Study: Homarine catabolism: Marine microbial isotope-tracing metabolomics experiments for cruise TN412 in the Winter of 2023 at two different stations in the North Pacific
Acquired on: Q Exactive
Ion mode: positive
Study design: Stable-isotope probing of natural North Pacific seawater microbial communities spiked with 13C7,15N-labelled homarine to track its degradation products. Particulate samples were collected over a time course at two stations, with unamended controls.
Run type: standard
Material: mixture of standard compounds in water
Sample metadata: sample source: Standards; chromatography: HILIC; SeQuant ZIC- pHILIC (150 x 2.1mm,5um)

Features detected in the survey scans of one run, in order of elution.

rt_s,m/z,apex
488,97.040,4.3e4
488,160.023,3.4e4
488,331.113,9.5e4
488,126.092,5.8e4
488,257.267,4.6e4
488,401.129,4.0e4
488,112.062,3.9e4
488,121.958,3.3e4
489,312.068,7.5e4
489,154.064,3.6e4
490,153.041,1.3e5
490,145.047,1.2e5
490,207.009,7.6e4
490,502.177,4.9e4
490,199.180,4.1e4
490,111.805,4.0e4
490,226.180,3.7e4
491,102.128,1.8e5
491,174.039,1.4e5
491,94.546,6.6e4
491,379.147,5.4e4
491,152.545,3.0e4
492,186.061,2.3e5
492,206.103,7.9e4
492,479.192,7.7e4
492,382.058,5.1e4
492,412.131,4.8e4
492,423.183,4.4e4
492,226.053,4.1e4
492,115.095,3.8e4
492,198.124,2.8e4
493,110.035,2.0e5
493,231.098,1.7e5
493,185.027,1.7e5
493,269.101,1.4e5
493,271.033,9.0e4
493,267.093,6.3e4
493,196.080,4.3e4
493,438.067,3.3e4
494,535.201,1.4e5
494,326.157,1.3e5
494,141.114,3.1e4
495,227.088,4.8e4
495,187.062,4.2e4
495,160.097,3.6e4
495,98.985,3.0e4
496,583.198,2.3e5
496,315.158,7.7e4
496,293.015,6.7e4
496,228.232,4.7e4
496,270.148,4.2e4
496,215.164,3.4e4
497,109.051,3.8e4
497,158.081,3.6e4
497,318.951,3.3e4
498,229.995,4.2e4
498,190.002,3.2e4
498,231.029,1.0e5
498,256.166,4.6e4
498,108.081,3.1e4
498,60.058,3.0e4
498,136.087,2.8e4
499,195.088,7.1e4
499,219.048,3.6e4
499,130.086,3.0e4
499,153.139,2.5e4
500,95.050,9.2e4
500,76.040,4.1e4
500,148.039,3.4e4
500,199.181,2.6e4
501,527.189,1.4e5
501,609.211,8.1e4
501,114.067,3.6e4
501,112.175,3.4e4
501,141.066,2.7e4
501,69.045,2.7e4
501,154.086,2.7e4
502,397.182,1.6e5
502,77.039,5.3e4
502,102.034,5.2e4
502,318.105,4.2e4
502,138.066,3.3e4
502,108.056,3.2e4
502,60.058,2.6e4
503,113.046,9.1e4
503,291.070,7.4e4
503,290.269,3.5e4
503,269.089,3.3e4
503,118.123,3.2e4
504,100.051,3.3e4
504,137.082,3.1e4
504,164.136,3.1e4
504,165.071,2.8e4
505,160.023,3.2e4
505,150.027,3.2e4
505,111.092,2.8e4
505,127.087,2.5e4
506,139.058,7.1e4
506,230.248,3.8e4
506,239.149,2.5e4
507,445.165,7.0e4
507,355.171,6.2e4
507,343.296,3.7e4
507,97.029,2.8e4
507,158.015,2.8e4
508,357.114,5.6e4
508,257.267,4.5e4
508,222.113,4.0e4
508,383.400,3.7e4
508,95.019,3.6e4
508,225.021,2.9e4
508,304.248,2.4e4
508,354.051,2.4e5
508,105.074,1.5e5
508,338.082,1.0e5
508,152.082,2.5e4
509,339.176,2.4e5
509,250.051,1.5e5
509,93.022,9.6e4
509,332.074,6.3e4
509,356.080,4.9e4
509,244.118,4.2e4
509,141.066,3.8e4
509,73.065,2.7e4
509,215.102,2.7e4
510,352.172,1.1e5
510,324.077,6.3e4
510,378.062,3.9e4
511,297.049,4.9e4
511,102.055,2.9e4
511,315.301,2.6e4
512,195.123,3.2e4
512,198.124,2.9e4
512,273.148,2.7e4
513,312.041,1.4e5
513,105.071,1.1e5
513,339.264,4.5e4
513,212.033,4.4e4
513,162.929,3.0e4
514,109.102,3.6e4
514,60.058,2.5e4
515,105.074,1.3e5
515,175.071,3.3e4
515,136.087,2.8e4
515,128.082,2.8e4
517,135.102,4.1e4
517,195.975,2.5e4
518,128.954,2.1e5
518,186.944,1.1e5
518,120.972,1.1e5
518,353.936,4.8e4
518,341.104,3.9e4
518,340.029,3.8e4
518,226.937,3.4e4
518,244.935,2.8e4
518,207.059,2.6e4
518,120.066,2.5e4
519,105.074,1.4e5
519,112.175,3.1e4
519,237.987,3.0e4
519,228.123,2.6e4
520,216.095,5.2e4
520,172.097,3.3e4
520,89.108,2.9e4
520,60.058,2.8e4
520,116.002,2.7e4
521,114.128,3.3e4
521,171.138,3.1e4
522,196.081,4.1e4
522,318.113,3.0e4
522,111.117,2.6e4
523,477.164,1.3e5
523,189.087,9.0e4
523,346.048,4.2e4
523,123.007,2.8e4
525,118.123,2.5e4
526,355.136,9.5e4
526,140.034,2.8e4
527,98.061,8.5e4
527,348.116,6.2e4
527,130.050,5.9e4
527,304.249,3.7e4
527,200.122,3.3e4
528,191.111,6.9e4
528,383.218,5.5e4
528,282.030,3.8e4
528,269.011,2.7e4
529,168.066,2.2e5
529,144.982,2.1e5
529,94.041,1.4e5
529,302.146,1.1e5
529,267.155,1.1e5
529,465.168,8.9e4
529,213.094,7.8e4
529,198.185,4.7e4
529,109.029,4.7e4
529,260.054,4.7e4
529,158.154,3.8e4
529,478.166,3.5e4
529,112.421,3.4e4
529,153.139,3.3e4
529,539.132,3.1e4
529,277.088,2.7e4
530,455.182,2.2e5
530,282.049,1.5e5
530,126.055,1.5e5
530,113.110,1.3e5
530,245.090,1.0e5
530,288.057,9.2e4
530,146.980,8.6e4
530,465.185,8.2e4
530,307.089,7.0e4
530,306.055,6.7e4
530,325.161,5.5e4
530,110.061,4.3e4
530,241.004,4.1e4
530,97.089,3.7e4
530,72.045,3.5e4
530,164.136,2.8e4
531,494.074,1.0e5
531,84.045,7.6e4
531,184.046,5.0e4
531,153.077,3.9e4
531,176.093,3.8e4
531,354.099,2.8e4
531,90.526,2.7e4
532,64.017,3.8e4
532,97.065,3.8e4
532,95.019,2.8e4
533,163.076,3.3e4
533,69.045,3.0e4
534,60.057,2.5e4
534,95.050,8.2e4
534,126.041,4.1e4
534,140.107,3.7e4
535,105.070,1.0e5
535,89.080,2.7e4
536,417.124,8.2e4
536,94.547,5.9e4
536,115.123,3.1e4
537,100.051,3.2e4
538,77.039,4.2e4
539,160.097,4.0e4
539,313.001,3.4e4
539,277.089,2.8e4
540,230.248,4.2e4
540,172.097,3.0e4
540,385.127,2.7e4
540,89.060,2.5e4
541,135.030,2.3e5
541,303.106,1.2e5
541,110.035,9.7e4
541,101.108,4.0e4
541,162.929,3.4e4
541,112.175,3.4e4
541,212.033,3.3e4
541,118.123,2.5e4
542,395.129,1.4e5
542,213.110,8.7e4
542,175.036,6.1e4
542,196.021,5.0e4
542,215.065,4.9e4
542,255.045,3.4e4
542,112.062,3.1e4
542,160.023,2.8e4
542,333.082,2.8e4
542,273.131,2.8e4
543,255.120,1.7e5
543,95.050,7.4e4
543,254.011,3.0e4
544,197.115,1.6e5
544,153.041,7.8e4
544,256.079,7.5e4
544,216.096,5.4e4
545,291.069,3.5e4
545,195.975,3.2e4
546,222.113,4.1e4
546,112.421,3.2e4
547,105.070,8.9e4
547,343.296,4.1e4
547,244.935,3.1e4
547,115.076,3.1e4
547,340.029,2.9e4
547,199.181,2.8e4
547,111.117,2.5e4
548,274.057,1.1e5
548,215.089,3.8e4
548,219.047,3.0e4
548,95.050,7.9e4
548,122.970,2.6e4
549,85.077,1.7e5
549,60.058,2.9e4
549,154.948,2.9e4
550,100.025,2.3e5
550,102.128,9.6e4
550,105.070,9.2e4
550,384.358,2.9e4
551,340.348,3.4e4
551,115.123,3.1e4
551,120.066,3.0e4
552,219.989,3.3e4
553,110.072,2.3e5
553,97.077,1.9e5
553,140.082,1.8e5
553,137.082,1.7e5
553,123.067,1.7e5
553,126.066,1.5e5
553,102.067,1.3e5
553,117.066,1.1e5
553,136.087,8.8e4
553,156.077,8.0e4
553,128.082,7.2e4
553,138.066,6.0e4
553,114.066,5.8e4
553,109.076,5.8e4
553,127.087,5.3e4
553,153.077,4.7e4
553,175.098,4.6e4
553,108.056,4.5e4
553,100.051,4.3e4
553,144.077,4.3e4
553,96.056,4.0e4
553,76.076,3.6e4
553,115.087,3.4e4
553,120.056,2.4e4
554,212.139,5.9e4
554,313.144,4.9e4
554,153.139,3.0e4
554,456.170,3.0e4
554,93.045,2.7e4
554,307.964,2.5e4
555,301.050,3.1e4
555,181.064,2.4e4
556,241.992,6.1e4
556,323.019,3.6e4
556,246.057,3.3e4
557,203.034,1.0e5
557,243.026,8.6e4
557,354.099,3.8e4
557,260.038,3.4e4
557,132.102,2.8e4
558,373.107,1.9e5
558,250.051,1.5e5
558,455.167,1.5e5
558,184.002,1.4e5
558,351.126,1.1e5
558,279.068,7.9e4
558,243.101,6.8e4
558,512.138,6.4e4
558,202.000,5.2e4
558,141.037,5.2e4
558,114.128,4.1e4
558,383.110,4.0e4
558,342.064,3.9e4
558,395.077,3.8e4
558,390.018,3.6e4
558,373.095,3.4e4
558,445.166,3.3e4
558,84.064,3.2e4
558,89.060,2.7e4
559,244.060,1.8e5
559,185.096,6.1e4
559,221.044,5.0e4
559,109.102,4.0e4
559,98.985,2.5e4
559,219.011,2.5e4
560,260.053,6.3e4
560,301.017,4.7e4
561,216.096,5.2e4
561,302.051,3.8e4
561,196.081,3.6e4
561,111.805,3.4e4
561,141.037,3.0e4
561,135.102,2.4e4
562,276.093,3.7e4
563,199.121,4.7e4
563,341.104,4.4e4
563,383.400,3.2e4
563,226.180,3.2e4
563,130.086,2.5e4
563,63.064,2.4e4
564,150.027,2.9e4
565,297.049,3.8e4
565,91.543,2.6e4
565,220.106,7.2e4
565,223.987,2.8e4
566,392.038,3.6e4
566,195.974,3.5e4
567,98.985,2.6e4
569,105.074,1.6e5
569,113.110,1.3e5
569,125.020,2.9e4
569,73.533,2.8e4
570,97.017,2.7e4
571,108.081,2.8e4
571,163.076,2.7e4
572,200.981,1.2e5
572,241.994,7.3e4
572,260.005,5.2e4
572,299.985,4.2e4
